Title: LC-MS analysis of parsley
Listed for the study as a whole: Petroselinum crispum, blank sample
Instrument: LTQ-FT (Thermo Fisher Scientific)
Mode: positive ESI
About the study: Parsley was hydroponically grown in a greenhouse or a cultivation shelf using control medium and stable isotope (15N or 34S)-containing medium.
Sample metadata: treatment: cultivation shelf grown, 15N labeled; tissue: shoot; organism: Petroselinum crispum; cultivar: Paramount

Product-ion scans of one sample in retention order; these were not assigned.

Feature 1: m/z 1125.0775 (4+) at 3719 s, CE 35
600.3920:12 656.7953:34 657.5872:12 714.0358:35 765.2053:10 820.2015:9 870.2738:13 1000.0952:11 1023.9729:22 1026.8943:12 1085.8839:15 1106.8774:9 1303.7977:11 1378.6218:17 1379.4094:26 1380.0548:13 1425.7428:14 1427.1093:12 1429.6257:10 1534.9077:100 1535.6027:79 1536.5220:16

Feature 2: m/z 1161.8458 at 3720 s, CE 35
658.1235:10 700.1695:13 779.0616:11 780.0147:20 780.8627:10 828.3085:13 830.2826:18 836.3352:15 837.3148:37 866.5985:11 872.4784:15 880.5381:25 886.5371:45 887.5314:10 888.2448:10 915.7499:24 923.6398:15 928.4386:14 937.2145:80 949.2815:20 972.8129:100 973.7660:54

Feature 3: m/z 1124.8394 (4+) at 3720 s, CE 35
398.3013:12 525.3306:11 542.5401:12 591.3589:11 599.8815:12 642.1718:10 714.0752:40 808.6121:13 855.5385:19 869.7000:21 920.3069:18 927.5337:9 1022.9895:14 1024.1765:14 1061.7871:12 1200.5935:10 1312.0350:10 1313.8228:13 1378.7454:38 1427.7860:30 1534.2994:89 1535.3304:100

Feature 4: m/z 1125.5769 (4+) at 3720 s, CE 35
590.9664:5 656.7805:6 657.4382:13 700.3236:6 704.9208:5 713.8212:11 714.6025:36 1024.0928:28 1024.9280:12 1379.2264:9 1379.9554:17 1427.9259:11 1428.8849:5 1429.5487:7 1503.3163:5 1535.2032:51 1535.9192:100 1536.6836:38 1537.5044:5 1569.1794:5 1592.6542:6 1593.9674:5

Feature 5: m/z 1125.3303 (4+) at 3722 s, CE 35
591.0077:4 599.9013:9 617.1696:4 648.5092:11 656.2101:10 657.0992:16 680.8492:5 704.8626:13 714.2234:36 803.5709:4 870.4054:5 1023.3564:5 1024.0095:17 1062.1129:7 1378.4193:13 1379.4757:18 1426.8472:11 1427.9325:7 1429.0793:4 1534.5553:22 1535.3204:100 1536.1016:78

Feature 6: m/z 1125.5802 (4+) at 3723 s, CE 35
599.6443:4 600.5822:8 648.1221:5 657.2155:16 705.1490:7 714.1410:50 714.9496:13 870.7156:10 1000.0961:5 1023.5947:5 1024.4124:20 1379.1056:15 1379.9901:19 1427.8976:9 1487.0067:5 1526.4586:4 1535.1991:76 1535.8754:100 1536.5024:59 1537.5172:6 1591.9081:5 1592.7828:6

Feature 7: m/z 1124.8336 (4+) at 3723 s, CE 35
656.7773:37 704.8243:12 713.6940:41 714.4116:18 780.1271:9 840.2987:12 869.0385:10 898.5642:13 944.4104:11 1013.3945:9 1024.0474:32 1048.0951:11 1061.4153:7 1063.0277:12 1378.6898:10 1425.9413:18 1534.1407:100 1535.2695:70 1535.9950:17 1536.6196:8 1591.3121:40 1709.5128:7

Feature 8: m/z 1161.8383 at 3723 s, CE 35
723.0131:27 743.8782:13 765.8465:14 771.1202:22 780.1556:24 807.5736:21 821.8687:11 827.7750:14 836.2405:31 837.1268:30 866.2948:11 887.3141:72 923.5001:13 936.8516:46 937.8031:30 964.0983:43 972.4623:45 973.3145:100 974.0186:24 1056.0886:12 1113.3640:12 1134.5399:18

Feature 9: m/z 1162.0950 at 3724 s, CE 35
656.6389:9 695.7859:11 779.5916:14 780.4896:23 822.1077:11 823.9304:9 830.1763:11 836.8977:22 837.6636:14 873.5934:13 877.6393:9 880.8080:18 887.3256:77 888.3744:25 916.3921:22 922.7716:16 937.2810:100 938.1187:22 972.9115:55 973.6395:82 1056.3729:15 1135.0118:12

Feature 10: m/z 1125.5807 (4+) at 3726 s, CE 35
600.3855:7 648.1694:8 657.0970:11 705.3649:6 713.6212:8 714.3406:23 715.0042:10 1024.2307:31 1025.1274:9 1062.2153:4 1379.6144:16 1426.8956:5 1427.8907:4 1535.2079:40 1535.8785:100 1536.7235:49

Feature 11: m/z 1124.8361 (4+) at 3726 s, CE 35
656.5716:15 691.9359:14 705.3879:19 833.9514:9 861.2859:9 869.4713:18 922.1102:10 992.2164:9 1000.2849:10 1023.2114:23 1023.8364:34 1057.3977:14 1061.9349:13 1259.9668:9 1311.4327:9 1312.2974:9 1377.8695:17 1379.0502:34 1428.8435:12 1486.0089:9 1534.2986:61 1535.2397:100

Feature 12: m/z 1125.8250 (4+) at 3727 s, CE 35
599.7821:5 600.5322:4 648.3647:4 656.7000:10 657.5309:20 705.1675:6 713.9395:13 714.6840:22 870.8309:5 1024.5566:34 1379.6953:14 1380.5326:9 1426.7538:5 1427.7395:6 1428.9496:6 1535.7594:100 1536.6388:90 1592.8618:6 1593.7172:4

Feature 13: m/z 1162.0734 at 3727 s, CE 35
695.6417:17 723.1784:19 771.2684:18 779.4896:26 780.5421:37 830.3534:17 837.0959:66 837.9479:33 859.4266:14 886.8307:46 887.6630:78 915.4142:15 916.7983:26 922.7412:16 936.7339:47 937.4913:77 964.3003:23 972.5629:32 973.4591:100 974.2032:21 1134.7220:15 1150.4280:35

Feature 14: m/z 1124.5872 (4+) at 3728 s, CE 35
572.5375:39 590.9886:36 623.5265:22 656.7846:19 713.4796:12 714.1006:14 720.6685:10 782.5430:10 812.8984:14 828.1908:11 864.6672:13 870.3239:21 1011.9524:13 1022.9834:12 1023.7371:30 1093.8318:9 1196.2451:10 1311.8296:11 1533.9550:67 1534.8322:100 1535.6898:21 1591.1998:21

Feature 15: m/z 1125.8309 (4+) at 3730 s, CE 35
600.1705:7 657.1658:13 657.9587:5 705.5129:6 714.2510:29 715.1378:10 870.2827:7 1024.2289:22 1024.8997:13 1062.5027:7 1379.7662:17 1380.5991:10 1426.8759:4 1427.8695:7 1428.9242:4 1429.9181:5 1535.7911:100 1536.4703:76 1537.1215:22 1592.6201:4 1593.3569:6

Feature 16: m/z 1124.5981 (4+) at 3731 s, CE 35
542.4113:9 643.5903:7 704.3148:36 714.5094:16 745.5335:27 756.4333:11 864.6980:8 879.8342:10 994.3035:7 1023.2466:10 1058.9850:10 1102.2957:8 1107.2241:7 1112.4861:8 1200.3799:8 1378.4209:7 1427.9437:7 1502.4044:19 1533.5022:40 1534.5677:100 1535.5105:40 1591.5903:11

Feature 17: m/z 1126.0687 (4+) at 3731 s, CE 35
600.1321:7 657.2147:14 714.2603:22 715.1332:13 870.4830:5 1024.6914:23 1062.6013:7 1380.2936:20 1427.8044:6 1428.8431:5 1430.1506:4 1535.8175:52 1536.7213:100 1593.6338:6

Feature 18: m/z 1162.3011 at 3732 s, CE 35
695.0388:9 714.4105:10 780.4562:25 781.3029:10 827.7991:10 830.5942:31 836.4738:11 837.2831:40 838.2767:11 880.5845:10 886.9453:42 887.7551:87 916.3892:30 922.8969:11 923.7286:21 937.3972:67 938.3868:15 963.9644:9 964.6870:17 972.8245:58 973.4790:100 974.2212:37

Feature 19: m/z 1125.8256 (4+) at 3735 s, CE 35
600.3429:6 657.1957:18 657.9590:4 705.1872:7 713.7696:6 714.5866:29 1024.4589:22 1062.5952:6 1379.1946:7 1380.2194:17 1427.9347:9 1428.8956:4 1534.8839:8 1535.7905:83 1536.6686:100

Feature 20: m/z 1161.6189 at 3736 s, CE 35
591.2449:12 663.3416:13 695.3801:26 723.0490:11 743.9884:18 780.1093:11 836.7953:67 877.0381:18 879.6255:23 880.9634:11 887.0270:33 901.5817:14 916.3458:18 922.9868:17 936.8973:59 972.8376:100 973.7920:32 983.5035:13 1005.5840:15 1020.8092:10 1021.9641:12 1132.0326:19

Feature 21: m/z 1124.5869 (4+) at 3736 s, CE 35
619.8950:19 656.2754:15 657.0527:16 853.5044:19 869.4642:21 892.3359:29 918.6666:21 992.1909:22 993.2219:23 1023.7148:52 1066.3721:21 1068.1829:38 1095.7527:37 1108.2234:22 1121.6512:23 1329.4100:18 1377.9583:76 1425.6559:26 1502.0585:19 1533.4921:45 1534.4884:100 1536.0225:45

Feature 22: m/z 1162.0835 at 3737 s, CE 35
723.3041:22 771.7255:17 779.9711:28 780.5920:25 828.1227:19 830.1891:32 831.2107:16 836.8705:40 837.6211:34 866.4506:15 873.4148:21 877.9615:23 887.2268:87 888.1044:24 916.4346:31 923.7053:17 936.6643:33 937.3772:94 971.8743:14 972.8566:80 973.6454:100 1115.2769:16

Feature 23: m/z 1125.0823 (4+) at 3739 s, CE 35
533.2470:8 634.0048:6 647.5542:6 656.4882:6 657.0934:5 704.0514:5 704.7856:10 713.1948:11 714.6295:11 790.1985:5 869.7261:5 870.4379:5 1023.5476:17 1060.7783:8 1378.9095:9 1426.9893:5 1428.0426:7 1501.9464:6 1534.6858:100 1535.5577:55 1569.1720:6 1648.9467:8

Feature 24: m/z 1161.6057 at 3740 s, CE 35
405.0994:16 615.6006:18 703.6298:15 722.5937:22 780.4233:27 792.9445:20 836.8574:26 866.4945:18 886.3303:100 887.2095:20 916.4316:26 922.8678:35 937.2758:88 958.7094:17 963.3213:28 964.3265:42 972.4803:69 973.2106:32 974.0433:20 1022.2864:18 1031.9867:14 1143.2550:30

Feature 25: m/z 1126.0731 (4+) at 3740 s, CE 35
656.8547:4 657.6403:11 705.6161:5 713.8643:10 714.6030:23 870.6865:5 1024.5554:20 1379.5872:8 1380.2721:9 1427.8126:7 1535.7240:48 1536.7394:100 1592.8367:4

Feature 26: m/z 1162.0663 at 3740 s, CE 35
630.2303:7 723.1874:6 779.7589:11 780.6966:8 828.1492:7 836.9303:23 873.2408:10 879.7498:8 880.6061:9 886.6899:26 887.6261:30 916.3994:34 923.0498:10 924.0482:9 936.9456:33 937.7692:41 948.7148:7 949.7585:10 964.5479:13 973.1376:100 973.9840:16 1134.9070:8

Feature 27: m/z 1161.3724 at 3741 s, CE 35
632.3010:48 646.4225:19 648.5229:37 713.2268:23 734.9424:23 759.3880:28 766.3307:28 770.8561:18 779.4568:20 784.3349:28 822.1145:28 836.0896:45 869.3373:46 877.1575:35 879.7034:20 886.3082:90 887.3824:100 914.2433:39 922.9354:49 936.5339:32 937.4978:41 1013.4308:21

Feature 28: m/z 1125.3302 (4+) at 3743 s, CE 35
657.1471:8 714.0621:21 714.8141:8 1023.6487:8 1024.4556:11 1057.9358:4 1063.0369:6 1379.0797:13 1379.7933:6 1380.5299:4 1428.0978:12 1535.2274:100 1536.0209:54 1536.6654:7 1592.0094:7

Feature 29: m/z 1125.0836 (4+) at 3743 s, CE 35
540.3901:6 542.6667:9 577.0823:6 656.1229:10 681.3405:12 713.2834:16 714.1034:11 744.7012:7 748.5704:10 758.3185:7 929.4836:7 994.7078:6 999.0516:6 1023.5789:28 1369.5863:9 1426.0215:13 1485.5062:7 1534.4722:34 1535.2872:100 1536.5220:15 1537.8422:9 1592.5338:9

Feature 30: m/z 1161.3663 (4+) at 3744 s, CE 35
713.5056:23 779.8143:15 830.4834:16 837.1749:23 886.4340:15 887.2244:46 915.6925:24 916.5083:15 922.4640:16 937.1056:19 972.7861:46 973.6394:38 1348.5812:63 1349.2902:99 1349.9529:100 1385.2660:65 1435.2150:99 1435.9733:19 1485.0990:22 1485.7683:20 1541.8727:18 1599.6145:17

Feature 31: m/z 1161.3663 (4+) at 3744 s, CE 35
629.3480:8 694.7921:11 837.1299:15 887.3821:18 935.8115:12 936.4562:6 937.4093:16 962.8257:6 971.3905:8 972.3376:14 973.1626:47 1348.5156:100 1349.5341:47 1384.3073:15 1385.2887:23 1434.4192:23 1435.3700:15 1469.0381:6 1484.3051:9 1485.7164:8 1541.8474:9 1600.5419:7

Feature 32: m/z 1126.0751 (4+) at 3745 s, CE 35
600.5830:6 656.7662:5 657.6158:12 705.7910:5 713.7144:6 714.6344:25 1024.4536:19 1025.2532:4 1380.2411:10 1380.9990:4 1427.9502:5 1535.3379:11 1536.2445:100 1537.0941:37 1593.1576:5

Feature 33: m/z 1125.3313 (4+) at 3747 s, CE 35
591.3052:7 599.6716:11 600.4935:11 656.7606:18 657.5047:15 658.2096:6 705.3243:16 713.9515:21 714.7429:10 870.8715:7 918.7240:11 1012.4401:6 1024.3350:37 1379.5917:15 1427.0582:7 1427.9957:9 1534.5369:31 1535.1445:59 1535.8651:100 1536.5487:37 1537.3727:7 1593.3029:7

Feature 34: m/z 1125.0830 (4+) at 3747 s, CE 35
582.5130:5 598.7971:6 656.6782:12 657.3433:10 713.4030:19 714.4306:12 745.7241:7 812.6328:9 917.5613:8 1023.8635:20 1025.0673:8 1061.6086:7 1088.1528:10 1107.1937:6 1379.0312:6 1426.2708:8 1427.2468:5 1428.1349:6 1534.8397:100 1535.6862:57 1592.3400:11 1592.9641:6

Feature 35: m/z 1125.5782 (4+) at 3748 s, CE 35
648.1551:9 657.1151:24 658.0452:8 704.8115:8 705.6395:6 713.1995:8 714.1621:41 714.8619:10 746.0336:6 870.3484:6 1024.2816:35 1025.2142:8 1062.1057:8 1379.5325:23 1380.5688:14 1426.8701:6 1427.9020:11 1503.7820:5 1535.3204:79 1535.9459:93 1536.5758:100 1592.8209:10

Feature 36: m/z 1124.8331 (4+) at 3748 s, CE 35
656.8716:19 680.4761:16 700.1638:11 713.5444:27 714.4993:12 868.9568:18 870.6765:8 994.2087:17 1023.8518:38 1083.2096:13 1106.9686:12 1110.7710:13 1312.0509:8 1379.7346:22 1426.8771:26 1429.3232:13 1502.4408:11 1533.5162:17 1534.4425:100 1535.4951:51 1536.1611:10 1567.9205:11

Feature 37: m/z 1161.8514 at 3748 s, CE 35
657.1964:11 695.1390:13 714.2520:15 771.3777:20 779.8743:10 780.5186:15 828.4188:16 836.7811:14 837.6979:15 878.0752:9 880.3550:15 886.1932:14 886.9301:27 887.5620:47 916.6312:10 923.3398:23 928.2374:10 936.6110:44 937.2306:48 938.2455:26 972.4115:46 973.2620:100

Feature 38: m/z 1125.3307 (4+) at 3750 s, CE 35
524.6360:5 542.3953:5 599.9650:10 647.3288:7 657.3276:8 713.3362:17 714.2631:35 870.2417:9 953.9822:8 1023.3884:10 1024.1205:10 1202.0164:5 1379.4042:25 1380.5750:6 1397.9270:4 1425.9900:9 1426.7924:9 1427.8386:4 1534.4220:11 1535.1650:92 1536.0983:100 1537.0997:5

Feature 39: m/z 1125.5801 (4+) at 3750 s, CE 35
599.9452:5 648.1602:4 656.7053:7 657.4821:10 713.8959:14 714.6241:17 870.4559:4 1023.8232:6 1024.4341:15 1062.1426:5 1379.1635:9 1380.0641:10 1427.7811:6 1535.6700:100 1536.6284:42 1593.1517:5

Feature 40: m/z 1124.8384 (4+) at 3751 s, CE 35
498.8361:15 575.2509:13 606.5350:9 642.5779:9 713.8098:45 714.4770:12 852.3217:10 1023.3818:47 1028.3639:17 1032.2485:10 1056.6482:11 1084.8423:9 1106.8978:23 1107.6592:13 1294.2485:14 1486.0132:9 1534.0778:100 1534.8997:62 1535.7836:10 1567.4445:23 1568.2621:11 1591.1405:24

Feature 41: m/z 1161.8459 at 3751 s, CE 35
713.8761:13 723.2930:14 771.4153:16 779.5707:23 780.7223:27 836.8107:48 866.5558:8 877.9349:8 880.0172:21 886.6731:46 887.5791:21 916.2910:11 922.1538:15 927.7002:10 936.3307:34 937.3239:72 964.0035:16 964.7341:11 971.7534:15 972.8854:100 973.6628:62 1150.6897:8

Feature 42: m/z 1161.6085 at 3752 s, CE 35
694.8429:52 709.6537:28 713.8150:43 779.6212:40 828.8186:37 835.9260:35 837.4917:88 866.5819:40 873.1975:68 886.4573:77 887.2479:66 915.8770:37 917.8634:29 936.3959:100 937.1975:99 972.0543:73 972.9847:74 973.9482:52 1115.9750:25 1130.6552:36 1143.6128:30 1149.3088:58

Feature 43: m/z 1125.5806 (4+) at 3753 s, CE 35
648.4272:4 657.0941:13 705.0050:7 705.7642:4 713.8157:11 714.5027:22 1024.3191:26 1062.1385:8 1379.6680:13 1380.3569:7 1426.9823:5 1427.8187:4 1535.2799:46 1536.1259:100 1536.9402:13 1592.5414:5 1593.4839:6

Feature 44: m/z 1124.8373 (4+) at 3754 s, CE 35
588.0272:16 612.4218:20 618.3833:12 656.0100:29 657.0695:36 713.7237:39 790.4880:20 819.7114:17 888.3751:14 992.4473:33 999.4661:13 1023.8560:15 1037.8345:14 1126.7113:14 1197.5665:12 1214.4391:18 1377.8904:17 1378.7457:24 1534.2555:90 1535.2722:100 1536.1780:33 1591.5516:11

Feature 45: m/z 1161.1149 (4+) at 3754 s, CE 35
830.4855:11 880.5673:8 886.4017:12 887.1763:20 915.6693:14 922.8135:10 936.5110:25 937.3390:22 964.0892:18 970.8392:9 972.9567:34 996.6829:10 1348.8657:100 1349.8824:21 1384.6035:49 1385.4838:26 1434.9835:60 1436.0536:16 1484.4674:8 1485.6320:10 1542.3651:9 1626.5299:8

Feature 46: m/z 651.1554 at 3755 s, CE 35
271.0577:100 433.1975:4 475.2458:4 519.1313:66 565.1425:5

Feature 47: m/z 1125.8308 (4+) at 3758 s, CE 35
600.3253:5 657.2523:18 657.9469:6 705.1932:6 714.2566:26 715.0688:10 870.5126:5 1024.6345:33 1379.6761:13 1380.4879:12 1426.8365:4 1427.7897:12 1535.2157:25 1535.9147:60 1536.6256:100 1537.5717:8

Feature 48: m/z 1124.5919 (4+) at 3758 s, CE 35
606.9133:9 656.6379:17 713.9068:13 714.5084:9 745.4564:13 780.2587:13 861.6202:10 869.9431:19 992.5087:11 995.6299:11 1009.0679:9 1011.3124:16 1022.8074:21 1024.0671:9 1093.1182:9 1106.0051:9 1180.4635:8 1377.5410:10 1426.1274:7 1533.8594:68 1534.5983:100 1535.5482:17

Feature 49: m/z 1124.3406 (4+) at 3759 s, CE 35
427.7228:20 463.1827:12 541.3363:15 554.0151:15 648.4934:38 656.5581:56 658.0015:18 659.2162:26 713.1356:18 717.4514:19 807.3292:14 919.8044:25 922.9847:23 926.5155:14 979.4326:21 992.3103:23 1018.8123:20 1084.7147:14 1093.0120:24 1105.8177:33 1533.9401:100 1535.3810:28

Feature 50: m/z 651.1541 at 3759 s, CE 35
271.0624:100 433.1231:7 475.2122:5 519.1464:67 565.3268:5

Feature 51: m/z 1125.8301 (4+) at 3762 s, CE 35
600.4757:7 657.2109:14 658.0046:6 705.2528:7 714.1256:25 715.0031:14 746.4252:5 870.2162:5 1023.9722:8 1024.6759:28 1063.0096:4 1379.1599:6 1379.9741:9 1380.6449:13 1426.8666:5 1427.8510:8 1428.9382:5 1535.7805:100 1536.6404:98 1537.5653:7 1592.8563:7

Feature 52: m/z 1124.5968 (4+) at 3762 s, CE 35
531.7201:15 536.2086:6 547.2730:6 570.1477:14 656.8755:11 704.5707:14 846.5243:8 857.9467:6 1022.7213:32 1034.6075:10 1038.1134:13 1093.0963:13 1106.7576:14 1325.2379:6 1427.0240:18 1485.3873:6 1486.2769:8 1502.3016:29 1534.4171:100 1535.3781:28 1536.5636:17 1590.5828:9

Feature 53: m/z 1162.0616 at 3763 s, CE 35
723.2061:12 770.8115:23 771.7408:14 772.8704:10 779.4838:11 780.3740:36 828.4928:8 836.9562:59 873.3385:11 886.8420:33 887.5883:54 888.6322:10 916.3688:23 922.6097:12 928.6639:10 936.9049:43 937.7542:55 964.4388:12 973.0249:100 974.1051:33 1055.8124:9 1129.5035:16

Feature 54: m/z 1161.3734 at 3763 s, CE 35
520.4873:30 694.9020:22 720.3974:17 770.6638:28 771.6649:19 835.6881:19 842.7164:22 871.5936:31 877.6995:20 886.6179:17 918.1569:22 922.0004:17 927.9810:32 936.4414:34 937.1019:65 949.3250:19 963.8837:36 972.5864:100 988.9158:19 1031.8517:35 1125.8141:22 1142.9038:48

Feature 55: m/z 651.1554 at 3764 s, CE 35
271.0827:100 433.1809:5 519.2211:60 565.2169:5

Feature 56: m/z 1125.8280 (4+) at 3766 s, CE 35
600.3889:5 657.5711:18 705.3030:7 713.9412:13 714.6422:20 870.4117:6 1023.9126:5 1024.6206:31 1062.3318:6 1379.6615:20 1380.5648:12 1427.0292:6 1427.9479:12 1428.8529:5 1535.7471:100 1536.6262:86 1592.7888:6 1593.4753:5

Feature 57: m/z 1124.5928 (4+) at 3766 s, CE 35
446.2648:10 656.0139:12 668.2351:16 673.8490:12 704.5812:9 713.2899:30 809.6659:9 891.3033:12 953.9003:11 992.1812:15 1018.0605:12 1023.3409:30 1051.5408:13 1061.1125:37 1079.6216:21 1141.8843:8 1152.4822:11 1312.5142:21 1378.7080:22 1426.2985:13 1534.1707:51 1535.0785:100

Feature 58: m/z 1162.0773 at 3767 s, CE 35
714.2183:16 771.4310:13 779.8943:37 808.2638:11 828.0363:11 830.3438:11 837.3672:49 838.3289:15 866.1631:10 877.8721:11 886.1930:13 886.8358:36 887.4512:44 888.1396:23 914.7821:14 923.2444:20 936.9277:38 937.7347:53 949.4360:20 972.9031:62 973.6801:100 1129.5028:15

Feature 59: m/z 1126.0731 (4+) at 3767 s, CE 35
657.4585:9 713.8702:6 714.6759:19 1024.6958:15 1380.0325:10 1380.9586:4 1427.8489:5 1535.2834:10 1536.4926:100

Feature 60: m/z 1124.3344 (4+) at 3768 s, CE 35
585.6180:26 590.3309:40 655.5739:28 703.5450:16 712.4787:41 731.5380:26 857.6906:69 910.1180:38 952.6886:65 972.1260:23 992.1531:34 1086.6224:100 1093.7428:38 1096.2701:25 1106.0662:17 1140.8300:75 1376.7499:57 1380.4569:74 1533.9095:35 1534.9044:70 1591.1058:28 1816.9124:38

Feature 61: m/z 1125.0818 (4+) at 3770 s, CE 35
599.5122:9 647.4834:8 656.6722:19 657.5019:8 680.9482:9 713.8829:11 714.5453:8 715.4658:10 869.9281:9 958.9866:8 1023.9629:61 1057.0909:10 1106.4280:8 1378.5531:14 1424.8588:8 1425.9595:17 1427.0526:9 1427.9790:7 1533.3455:13 1534.7792:100 1535.5199:56 1567.1373:9

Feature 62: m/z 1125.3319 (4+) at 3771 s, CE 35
599.6742:4 600.6047:6 657.1277:20 713.5790:15 714.5352:25 869.6382:5 870.7572:9 1013.1012:4 1023.7170:13 1024.4441:11 1379.0867:18 1379.9059:13 1426.9681:5 1427.9305:6 1534.7990:37 1535.6206:100 1536.5592:30 1537.4298:4 1591.8093:6 1593.2488:5

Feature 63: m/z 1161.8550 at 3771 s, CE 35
722.6536:12 723.3400:14 780.0701:12 827.9144:21 836.9166:70 837.7290:44 873.2445:11 886.6742:63 887.4054:37 888.0525:24 916.1895:20 922.3542:11 936.4602:30 937.3243:99 949.4332:17 964.2705:12 972.3047:45 973.3877:100 974.1178:13 1027.7332:12 1129.7378:13 1150.0172:12
